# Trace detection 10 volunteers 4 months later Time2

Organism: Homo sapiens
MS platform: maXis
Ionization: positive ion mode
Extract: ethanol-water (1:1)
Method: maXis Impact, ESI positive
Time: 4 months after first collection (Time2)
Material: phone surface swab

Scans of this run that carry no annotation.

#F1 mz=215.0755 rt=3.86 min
109.1009 60
123.0826 51
126.0502 48
133.1017 59
151.1164 100
161.1057 48
162.0428 44
169.1228 50
179.0589 45
188.0560 48
196.0847 53
197.1141 95
198.1898 81
202.0854 51

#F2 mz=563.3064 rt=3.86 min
123.0407 10
125.0912 9
188.1079 9
203.1875 9
235.0327 9
264.2321 9
265.1354 15
319.1716 9
453.1573 10
477.6711 9
489.3862 9
502.2462 9
561.3302 12
563.3015 100

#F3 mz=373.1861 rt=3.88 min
111.0418 49
137.0543 33
155.0745 52
173.0781 34
187.0395 36
227.1275 50
245.1345 51
251.1316 33
281.1055 32
295.0689 32
325.0653 32
354.1875 32
371.2031 38
373.1858 100

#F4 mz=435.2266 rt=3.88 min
155.0722 29
173.0804 79
217.1085 30
223.1295 23
239.1329 23
373.1870 44
374.2011 34
417.2129 98
418.2165 48
418.2606 23
433.2097 36
433.2487 26
433.2739 34
435.2317 100

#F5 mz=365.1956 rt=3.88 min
97.1027 35
107.0881 41
134.0934 37
151.1486 34
164.0759 35
172.1026 36
194.0917 36
251.1277 34
290.0819 36
307.1625 44
311.0850 37
363.1776 37
363.2080 48
365.1919 100

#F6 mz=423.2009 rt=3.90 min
155.0664 8
165.0954 9
169.1259 10
299.2060 9
300.0741 9
336.1049 8
351.2058 9
363.1841 9
380.1377 8
395.2077 10
413.6857 9
421.1582 9
421.2594 12
423.2010 100

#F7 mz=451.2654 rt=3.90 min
153.0581 13
177.0882 20
227.1007 16
240.1648 13
249.1076 12
251.1219 13
292.1612 14
328.1402 14
332.6839 14
335.1911 12
365.2047 12
391.0840 14
449.2462 49
451.2632 100

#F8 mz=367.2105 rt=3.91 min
138.0678 21
161.0915 21
167.1029 17
185.0387 18
197.1199 17
234.1182 21
263.0783 17
268.1381 16
269.1689 16
294.0645 18
313.1416 17
365.2224 26
365.6878 18
367.2117 100

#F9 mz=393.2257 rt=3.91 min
97.0066 37
99.0895 35
135.0838 33
173.0799 45
177.0881 52
207.0984 41
259.1036 34
259.1420 40
283.1486 39
285.1135 36
299.8260 32
359.2126 38
391.2069 100
393.2216 83

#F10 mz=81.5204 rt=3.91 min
79.0180 100

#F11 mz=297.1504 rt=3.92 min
111.0473 23
162.0706 19
191.0879 19
213.1100 19
224.0788 43
226.0911 21
237.0872 22
253.1033 18
255.1846 19
257.2471 26
266.1214 30
277.1187 25
279.1411 42
297.1467 100

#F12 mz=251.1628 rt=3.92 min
105.0323 38
107.0849 32
109.1013 33
122.0162 30
169.1237 34
178.0934 28
189.0042 36
200.0985 43
205.0926 37
213.0315 29
221.9625 28
222.1523 45
223.1293 30
251.1625 100

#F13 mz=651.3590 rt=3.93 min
121.0990 8
181.0482 8
184.1032 8
207.1298 7
222.0782 8
249.1233 8
263.9829 7
265.1904 8
311.1971 8
323.1089 8
330.0574 8
648.4043 7
649.3016 8
651.3542 100

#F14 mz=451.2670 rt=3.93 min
164.0834 14
175.0996 15
205.1182 15
212.1436 14
243.1193 17
261.1695 17
264.1123 15
277.1362 17
331.1864 16
337.1565 14
391.1786 16
433.2570 20
449.2484 69
451.2651 100

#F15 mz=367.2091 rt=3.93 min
111.1207 24
165.0869 23
177.0936 25
225.1435 23
241.1374 23
258.0411 25
306.1725 25
307.1797 27
323.1017 24
336.1049 25
349.2344 29
365.1406 38
365.1908 66
367.2090 100

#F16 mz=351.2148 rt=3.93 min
123.0384 25
172.2225 26
183.0974 27
197.0948 25
235.0936 46
288.2203 26
292.1292 25
294.1328 25
321.1586 30
326.1748 32
335.1168 25
335.1824 27
349.1994 57
351.2163 100

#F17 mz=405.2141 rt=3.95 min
111.0433 64
129.0532 63
217.1121 98
228.1309 67
231.1217 100
243.1166 64
245.1375 80
343.2505 58
349.1969 58
351.1306 78
368.6783 64
387.1664 58
387.1994 79
388.2038 75

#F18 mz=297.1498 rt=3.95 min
212.0772 35
219.0872 35
219.1368 36
239.2422 40
252.1705 35
254.1052 35
257.2517 54
263.0593 39
268.1255 36
273.0656 35
277.1158 45
279.1353 100
295.1521 49
297.1456 61

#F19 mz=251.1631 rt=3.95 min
93.0683 20
99.0508 26
115.9621 24
139.0050 19
141.0752 20
181.0888 26
184.0819 20
191.0731 22
205.0843 22
215.0642 19
220.1047 18
230.1161 30
235.1306 19
251.1639 100

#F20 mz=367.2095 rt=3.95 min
95.0836 27
109.0640 22
147.1153 24
149.1287 26
177.0938 25
201.1503 24
217.1253 28
222.1170 24
247.2018 23
291.1440 23
316.1994 24
361.2113 25
365.1926 48
367.2122 100

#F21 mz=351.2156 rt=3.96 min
105.0671 31
161.1347 28
173.1303 28
188.0371 33
212.1004 27
221.0919 28
243.1352 30
255.1373 29
263.1562 28
349.1647 49
349.1935 80
349.2884 29
349.3279 33
351.2175 100

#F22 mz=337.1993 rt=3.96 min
123.0545 13
136.0387 13
143.1059 13
147.1167 13
155.1137 15
163.1113 16
166.0961 14
167.0713 23
201.0007 13
223.1418 22
291.1542 14
333.1456 13
335.2412 13
337.1979 100

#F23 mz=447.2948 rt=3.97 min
89.0631 2
183.1044 4
200.0876 2
263.1304 2
303.1265 3
335.1892 2
427.2016 3
427.2551 3
429.2300 3
431.2346 4
431.3209 3
432.2358 2
445.2567 9
447.2925 100

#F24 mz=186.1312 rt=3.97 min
111.0832 18
121.0664 19
125.1314 22
134.9707 21
141.0019 21
145.1037 19
161.9416 21
161.9695 20
163.1154 100
163.9627 18
164.0709 21
164.1311 19
181.1236 18
186.1312 41

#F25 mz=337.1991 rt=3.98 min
139.0731 22
141.0870 22
149.0226 20
154.0596 22
155.1067 22
167.0669 19
188.0099 19
197.0699 20
223.1353 31
250.1582 23
292.1218 26
335.1836 24
335.6823 19
337.2014 100

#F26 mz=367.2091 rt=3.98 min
123.0806 39
145.0960 44
161.0615 52
165.0948 37
217.1202 45
218.1330 54
281.1157 42
303.1889 38
321.0948 38
333.2074 38
365.1429 36
365.1970 78
365.2365 49
367.2086 100

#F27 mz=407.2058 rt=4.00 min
144.0812 13
151.0874 12
177.0081 12
179.1096 14
187.1021 16
201.1100 20
215.0889 22
222.0724 12
227.1297 16
245.1345 13
379.1492 12
405.1831 13
405.2285 21
407.2038 100

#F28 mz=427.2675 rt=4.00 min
95.0544 10
99.0797 11
117.0917 35
125.0601 12
177.0645 11
201.0175 10
233.1145 11
251.1802 12
263.0817 11
292.2213 17
368.2807 10
425.2140 23
425.2531 26
427.2688 100

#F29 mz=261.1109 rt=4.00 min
107.0840 19
192.0867 20
193.0837 13
201.1275 20
203.1223 12
206.0515 10
238.0784 17
243.1660 10
244.1384 17
245.0753 11
249.0905 15
251.1348 13
255.0862 12
261.1110 100

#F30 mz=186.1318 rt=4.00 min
97.1027 19
113.1376 24
116.9715 19
121.1123 22
127.0916 23
135.0793 23
145.1023 29
145.9626 21
163.1161 100
167.0438 20
175.0839 20
181.1250 34
181.9521 26
186.1294 32

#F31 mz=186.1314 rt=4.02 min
113.1313 36
116.9349 36
117.9767 31
127.0937 67
140.9994 31
143.9570 38
145.1022 99
145.9554 31
161.9769 39
163.1157 100
164.1165 39
174.0689 48
181.9505 43
186.1305 84

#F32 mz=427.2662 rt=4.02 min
139.0721 16
153.0902 29
175.1308 18
233.1756 23
244.1010 19
251.1814 20
278.0871 16
326.0743 16
425.1747 16
425.2213 35
425.2422 29
425.3029 19
425.7251 18
427.2626 100

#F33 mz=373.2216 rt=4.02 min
91.0499 14
95.1087 18
105.0670 14
157.0629 16
165.0997 16
185.0797 14
213.1653 15
231.1466 14
298.0815 14
306.0960 16
327.1317 16
358.1462 18
371.1610 31
373.2194 100

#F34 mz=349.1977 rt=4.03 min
121.0728 15
123.0385 14
173.0961 15
173.1458 15
175.0760 15
183.1028 17
198.1216 15
209.0892 18
211.1304 15
213.0462 14
213.1159 16
235.0822 15
281.1388 18
349.1984 100

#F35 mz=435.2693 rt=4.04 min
90.0612 10
163.0476 11
210.0906 10
326.1102 10
340.1709 12
377.1869 18
377.2317 13
391.2353 11
417.1622 14
417.2547 16
419.2850 13
433.2243 31
433.2574 18
435.2680 100

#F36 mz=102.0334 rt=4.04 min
79.0180 91
83.0779 6
88.0244 100
88.0610 6
97.0282 34
100.0318 36

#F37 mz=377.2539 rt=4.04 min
89.0611 27
97.1010 31
173.0673 28
183.1378 28
217.1422 54
218.1718 28
219.1753 28
238.1552 28
341.2104 31
358.2478 28
359.2433 100
360.2487 32
375.1757 41
375.2190 63

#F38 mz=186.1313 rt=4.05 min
84.9513 50
97.0438 44
99.0460 50
99.9712 53
117.9794 100
127.0958 44
143.0891 46
145.1043 48
163.9459 50
165.1074 43
168.1104 49
169.0484 47
174.0679 60
181.1271 47

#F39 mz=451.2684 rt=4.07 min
177.1149 18
251.1267 16
309.1707 27
335.1809 40
336.1888 13
393.2289 14
431.1965 12
431.2567 15
433.2486 18
434.2477 12
449.1248 12
449.2118 17
449.2527 50
451.2639 100

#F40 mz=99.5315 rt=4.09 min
79.0200 46
81.9697 47
97.0302 100

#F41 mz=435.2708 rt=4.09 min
123.0761 7
193.1308 9
203.0799 7
209.0765 8
259.1552 7
343.7078 9
345.0743 8
377.1988 9
389.2448 8
400.2847 9
417.2635 15
432.2610 9
433.2597 15
435.2729 100

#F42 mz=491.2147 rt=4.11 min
99.0619 12
111.0485 12
129.0531 13
155.0698 28
173.0820 100
174.0853 20
191.0914 14
217.1086 19
345.1543 42
346.1566 14
454.2172 9
473.1997 27
489.2515 12
489.2770 21

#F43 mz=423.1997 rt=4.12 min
101.0566 7
109.1034 8
117.0931 8
203.0883 8
218.0807 8
275.0653 8
287.1100 8
324.1344 8
355.2032 9
361.2527 8
386.1254 8
421.2274 20
421.2552 24
423.1992 100

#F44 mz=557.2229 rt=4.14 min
147.1166 3
155.0680 4
213.0713 9
217.1076 7
331.1130 3
341.1187 7
342.1302 4
344.1209 3
367.1317 11
368.1442 4
385.1466 8
386.1506 3
411.1620 4
557.2216 100

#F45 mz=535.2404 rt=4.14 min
155.0707 45
173.0808 100
174.0877 21
217.1072 66
345.1538 88
364.1280 28
367.1383 20
389.1804 34
390.1910 17
457.1741 18
517.2253 85
518.2309 17
533.2767 19
533.3130 18

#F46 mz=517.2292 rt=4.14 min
89.0630 35
146.0925 28
155.0693 42
173.0839 79
173.1380 27
217.1002 27
239.1298 26
287.0763 27
292.1158 29
345.1660 35
367.1387 41
445.2444 29
515.2744 32
517.2274 100

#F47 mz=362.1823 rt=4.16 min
111.0439 6
155.0697 16
167.0035 4
167.0699 8
173.0806 28
174.0863 5
217.1090 20
218.1140 9
277.1053 4
303.1563 4
345.1558 100
346.1589 17
347.1575 4
362.1819 4

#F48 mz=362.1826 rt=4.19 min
101.0588 11
147.1192 11
155.0700 20
167.0709 18
173.0839 28
210.0650 12
217.1079 36
273.0823 10
278.0942 14
345.1552 100
346.1564 26
347.1555 13
353.1962 11
354.1094 13

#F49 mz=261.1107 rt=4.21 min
102.9663 10
129.0549 15
137.0993 11
140.0464 10
151.0680 12
151.1096 12
187.0913 15
207.1329 11
219.1019 14
222.0963 11
225.0363 11
236.9530 13
243.1724 13
261.1092 100

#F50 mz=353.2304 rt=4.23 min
125.0913 8
126.1285 8
129.0871 8
151.1193 8
164.0454 9
169.1158 7
191.0868 8
238.1523 9
244.0763 7
261.2387 9
325.6902 7
341.1189 7
351.2136 25
353.2291 100

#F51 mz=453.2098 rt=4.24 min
121.0707 38
187.0886 34
190.0593 34
226.1213 35
269.1268 34
295.1614 38
325.1265 35
335.2011 35
339.1808 45
385.1484 34
393.2602 38
397.6532 42
451.2596 67
453.2079 100

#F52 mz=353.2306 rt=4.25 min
95.0545 9
125.0935 11
189.1331 14
217.1532 10
239.0778 11
251.1256 11
272.1030 10
276.1394 11
290.1229 11
311.0502 10
331.1146 10
335.2255 9
351.2148 21
353.2294 100

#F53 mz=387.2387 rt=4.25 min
95.0836 40
97.1008 100
116.9738 41
123.0475 36
167.0723 37
171.1029 38
173.1330 36
183.1031 39
207.1015 36
338.1921 42
342.0717 36
353.1885 35
369.2303 42
385.1964 51

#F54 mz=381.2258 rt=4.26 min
107.0861 32
123.0563 33
149.0956 40
167.1392 33
184.1171 32
233.1908 31
234.0212 33
250.1079 38
263.1046 35
265.1443 43
270.0550 32
308.2206 33
355.1774 43
381.2287 100

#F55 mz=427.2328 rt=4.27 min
125.0987 6
141.0516 6
143.0750 8
172.1367 6
189.1140 7
211.1740 6
213.0793 7
267.1333 9
305.0875 7
313.1227 8
333.1893 7
411.2936 6
425.2469 25
427.2321 100

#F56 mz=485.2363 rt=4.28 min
117.0903 23
123.0431 60
175.1331 42
181.1290 25
207.0929 24
229.1692 25
290.8216 26
357.2094 25
408.1233 23
423.2415 25
429.3022 25
458.0943 25
483.2539 55
485.2380 100

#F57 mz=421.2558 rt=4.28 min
121.1036 22
134.0912 20
139.1083 23
221.0713 21
233.1178 26
238.0971 21
249.1112 31
257.1185 21
332.2309 28
377.2261 25
403.1730 21
403.2618 20
419.2421 76
421.2565 100

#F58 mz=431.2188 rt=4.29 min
106.0661 11
132.0439 12
150.0547 100
151.0588 17
177.0980 8
238.0570 8
243.1144 11
244.1305 9
285.1340 8
287.1025 47
288.1014 9
305.1181 56
306.1175 28
429.2538 23

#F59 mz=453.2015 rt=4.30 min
107.0819 16
177.1123 15
183.1002 14
184.1003 15
193.1264 15
195.1162 15
340.1270 16
349.6812 17
402.1783 14
435.2769 16
450.2433 16
451.2675 46
451.2763 63
453.2015 100

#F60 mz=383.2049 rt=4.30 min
121.0685 4
183.1137 4
213.1218 4
241.1011 6
275.1974 4
295.1819 4
301.1338 4
308.2064 4
341.2144 4
363.2654 6
365.2317 9
367.2151 9
381.2261 11
383.2029 100

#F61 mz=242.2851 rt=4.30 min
97.0642 21
125.1002 23
128.9853 20
139.0848 20
145.1175 24
183.1042 19
186.2237 19
209.0511 24
211.0929 24
212.1119 22
225.1228 20
230.1130 24
232.0917 24
242.2825 100

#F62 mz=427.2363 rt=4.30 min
143.1201 42
150.0593 43
153.0902 56
159.0747 49
190.1224 41
195.1051 41
197.0778 42
213.1683 39
360.2700 40
377.1407 42
389.1858 44
407.1466 42
425.2207 70
427.2328 100

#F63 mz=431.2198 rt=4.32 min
93.0683 28
106.0690 59
123.0783 25
150.0548 100
175.0735 26
181.0549 24
194.0862 25
287.1037 42
305.1150 73
316.0789 25
429.1642 32
429.2274 26
429.2607 48
431.2218 38

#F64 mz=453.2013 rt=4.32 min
83.0526 27
95.0855 25
97.0263 24
137.0619 25
143.1035 32
251.1979 24
295.2092 28
309.0490 25
364.1486 28
431.1967 27
451.2315 51
451.2657 31
451.3589 25
453.2069 100

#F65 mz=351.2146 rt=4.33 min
99.0461 22
100.0907 21
154.0472 27
195.0967 22
209.1151 23
217.1325 21
239.1453 25
249.1393 28
269.1170 20
272.0798 24
304.1494 19
349.1978 24
349.6626 21
351.2177 100

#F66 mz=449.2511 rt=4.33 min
95.0932 31
171.1119 34
183.0679 30
243.0824 32
247.1329 35
316.6630 30
389.1884 31
394.7257 33
429.2359 52
431.2711 43
447.2119 32
447.2380 42
447.2728 76
449.2534 100

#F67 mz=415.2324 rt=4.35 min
97.1011 26
107.0848 12
125.0964 40
133.0997 17
135.0816 17
154.0606 13
171.0989 49
197.1396 12
227.1289 17
397.2184 19
398.2168 23
413.2046 19
413.2923 12
415.2309 100

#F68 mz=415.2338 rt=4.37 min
97.0983 9
125.0946 30
153.0952 12
171.0983 14
175.1209 8
189.1085 10
189.1287 10
227.1262 29
229.0215 9
235.0603 9
371.2352 8
397.2172 17
413.2067 8
415.2295 100

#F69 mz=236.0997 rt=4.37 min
97.1047 39
99.9852 37
173.1302 42
181.0539 50
193.0838 41
207.0756 54
209.0464 100
209.0995 58
214.1021 58
222.1081 58
225.0123 56
227.0530 41
229.0727 46
229.9984 43

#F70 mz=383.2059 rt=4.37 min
95.0486 19
97.1027 18
119.0818 18
131.1142 18
141.0917 18
162.1012 19
171.1171 21
197.1173 17
201.9639 18
233.1138 57
341.0857 21
364.1941 19
381.2163 61
383.2048 100

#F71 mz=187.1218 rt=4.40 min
109.0620 29
117.9379 27
119.0862 26
119.9631 26
143.9619 22
145.9631 25
147.9314 31
154.0843 29
160.9277 21
163.1204 44
169.0201 32
169.1262 23
187.1191 100

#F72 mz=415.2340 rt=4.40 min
125.0958 42
135.0817 14
171.1055 28
181.0460 14
189.1070 28
227.1295 32
231.0742 14
255.1310 14
322.6516 16
397.2202 18
399.2413 15
407.4279 16
413.2184 19
415.2292 100

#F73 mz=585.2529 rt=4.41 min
155.0689 6
173.0804 3
188.1079 3
217.1031 5
241.1024 5
245.1383 6
267.1217 6
341.1277 17
342.1215 4
367.1356 8
413.1814 9
582.3034 3
583.2505 7
585.2511 100

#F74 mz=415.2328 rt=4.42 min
97.1013 18
107.0819 13
125.0964 25
155.0689 10
171.1011 17
189.1110 10
209.1109 11
227.1291 44
235.0937 10
315.1665 10
347.1808 12
397.2208 24
397.2492 14
415.2340 100

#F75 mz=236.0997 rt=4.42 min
86.0980 15
97.1016 28
153.1197 15
160.0576 16
163.0882 16
172.0451 15
189.1137 31
193.9502 16
194.0698 19
202.0685 15
209.0484 27
227.0551 34
228.0598 27
236.0965 100

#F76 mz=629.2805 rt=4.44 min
293.1406 5
301.1718 6
306.1031 5
358.1953 5
385.1474 11
386.1516 7
412.1665 5
413.1784 18
414.1751 6
439.1889 5
557.2225 5
618.5479 5
627.3123 7
629.2770 100

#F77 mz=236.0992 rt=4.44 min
113.0974 46
135.0816 45
145.0240 54
145.1031 46
149.0420 51
160.0602 51
169.0640 46
178.1191 43
181.0298 50
183.0329 52
212.1554 46
218.0426 49
227.0560 37
236.0975 100

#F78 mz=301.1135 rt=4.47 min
111.0391 18
155.0686 12
185.0163 23
201.0640 11
203.0253 16
215.0723 12
229.0405 12
237.0883 66
270.1075 13
275.0844 32
282.2112 12
283.0042 12
284.2248 15
301.1128 100

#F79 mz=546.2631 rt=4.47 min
111.0438 19
129.0560 31
155.0700 74
173.0809 100
174.0826 17
201.1119 12
227.1244 13
301.1044 11
323.1430 13
345.1599 17
346.1570 12
543.2220 9
544.2421 11
546.2670 47

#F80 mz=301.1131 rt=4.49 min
121.1057 34
155.0719 35
163.0502 39
173.0827 34
189.1494 30
209.1883 30
215.0758 31
237.0864 71
239.0868 31
244.0576 37
247.0487 54
263.2238 30
292.1125 37
301.1119 100

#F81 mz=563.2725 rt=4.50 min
155.0687 37
173.0810 100
201.1124 23
217.1074 42
299.1170 17
345.1552 32
373.1840 55
374.1793 23
417.2100 35
501.2391 19
517.1774 16
545.2551 50
546.2491 27
561.3410 38

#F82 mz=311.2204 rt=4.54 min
99.0541 68
107.0511 76
119.0840 87
121.0686 77
149.1393 78
161.1398 73
175.1157 79
213.0609 68
249.1834 70
250.1835 67
251.0940 87
260.1142 70
275.1646 85
293.2155 100

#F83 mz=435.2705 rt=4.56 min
151.0753 14
173.1460 13
177.0540 12
237.0939 14
250.1550 12
252.1262 12
288.1667 13
293.1782 13
308.6748 13
319.1577 13
332.1908 12
376.6888 14
433.2564 25
435.2693 100

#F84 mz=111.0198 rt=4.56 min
79.0165 95
86.0390 56
87.0016 89
87.0759 15
87.9901 30
88.0240 89
91.0101 100
97.0263 88
99.0144 85
111.0181 92

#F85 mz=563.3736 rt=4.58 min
95.0506 5
133.0837 5
189.1058 6
267.2008 7
339.1883 7
363.2093 7
421.7810 5
489.2812 7
507.5102 5
509.9881 9
545.2621 6
560.3892 7
561.3389 25
563.3689 100

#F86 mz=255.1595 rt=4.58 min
109.1015 42
164.8877 33
168.0512 32
177.1283 41
179.0645 53
189.0811 56
191.1447 30
195.1391 100
195.1719 54
211.0930 47
236.2061 34
239.2285 45
245.0724 32
255.1556 35

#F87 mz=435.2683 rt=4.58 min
107.0799 7
150.0619 8
167.1074 7
183.1165 7
193.1143 7
298.1472 8
311.1836 8
319.1824 7
329.2268 8
333.1929 7
387.2176 11
433.2227 9
433.2585 14
435.2708 100

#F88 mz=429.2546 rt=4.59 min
123.0452 29
125.0958 28
173.0937 33
177.0568 33
183.1138 28
193.0839 34
193.1309 28
227.1247 29
245.7989 33
270.1171 29
320.0865 36
329.0680 29
413.2708 30
427.2412 100

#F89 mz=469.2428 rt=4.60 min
95.0855 14
97.1056 15
171.1206 14
183.1100 19
233.1086 14
247.0096 29
249.0017 16
281.1428 14
351.6753 14
446.9136 15
451.2407 20
467.2401 29
467.2849 26
469.2410 100

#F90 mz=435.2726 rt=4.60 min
133.0998 10
191.0731 10
201.0402 9
209.0881 9
212.1004 9
249.1457 10
255.1373 9
256.1142 10
305.1430 9
417.2562 11
419.2140 10
433.1704 9
433.2548 16
435.2695 100

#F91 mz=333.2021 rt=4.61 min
123.0475 72
137.0611 100
147.1143 74
161.0994 75
167.0748 71
189.1112 79
201.1292 66
239.1854 87
240.1005 84
243.2128 70
252.0694 74
286.0894 86
296.1916 82
331.1964 86
